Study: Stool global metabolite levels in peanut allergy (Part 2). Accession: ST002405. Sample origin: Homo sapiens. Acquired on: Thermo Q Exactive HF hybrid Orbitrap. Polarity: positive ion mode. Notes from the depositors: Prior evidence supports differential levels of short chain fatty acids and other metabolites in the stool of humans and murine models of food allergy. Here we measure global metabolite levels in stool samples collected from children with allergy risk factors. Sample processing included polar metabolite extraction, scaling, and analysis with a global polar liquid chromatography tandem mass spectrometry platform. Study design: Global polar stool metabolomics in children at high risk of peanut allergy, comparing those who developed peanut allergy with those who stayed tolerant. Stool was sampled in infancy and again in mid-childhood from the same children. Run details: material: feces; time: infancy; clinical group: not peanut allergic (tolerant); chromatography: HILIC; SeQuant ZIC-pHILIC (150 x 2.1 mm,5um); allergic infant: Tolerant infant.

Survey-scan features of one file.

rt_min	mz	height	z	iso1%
4.45	134.082	8.6e4	-	-
4.45	207.059	8.0e4	-	-
4.45	164.034	7.5e4	-	-
4.45	173.129	6.5e4	-	-
4.47	86.061	3.5e5	-	-
4.47	116.053	2.8e5	-	-
4.47	132.102	2.7e5	-	-
4.47	152.128	2.0e5	-	-
4.47	188.140	1.8e5	-	-
4.47	204.069	1.6e5	-	-
4.47	230.158	1.4e5	-	-
4.47	181.098	1.4e5	-	-
4.47	224.091	1.4e5	-	-
4.47	380.138	1.3e5	-	-
4.47	323.162	1.3e5	-	-
4.47	637.447	1.2e5	-	-
4.47	327.007	8.4e4	-	-
4.47	358.209	8.2e4	-	-
4.47	279.158	8.0e4	-	-
4.47	785.395	7.6e4	-	-
4.47	206.085	7.6e4	-	-
4.47	240.144	7.3e4	-	-
4.47	144.102	7.3e4	-	-
4.47	173.081	7.2e4	-	-
4.47	379.109	7.1e4	-	-
4.47	423.276	6.9e4	-	-
4.47	416.263	6.8e4	-	-
4.47	153.074	6.5e4	-	-
4.50	241.119	3.5e5	1	24
4.50	330.229	1.2e5	-	-
4.50	90.092	1.1e5	-	-
4.50	620.201	1.1e5	-	-
4.50	181.061	9.1e4	-	-
4.50	329.004	8.9e4	-	-
4.50	446.185	8.2e4	-	-
4.50	183.112	7.4e4	-	-
4.50	86.097	7.4e4	-	-
4.50	355.125	7.1e4	-	-
4.50	167.107	6.6e4	-	-
4.52	215.138	1.4e5	-	-
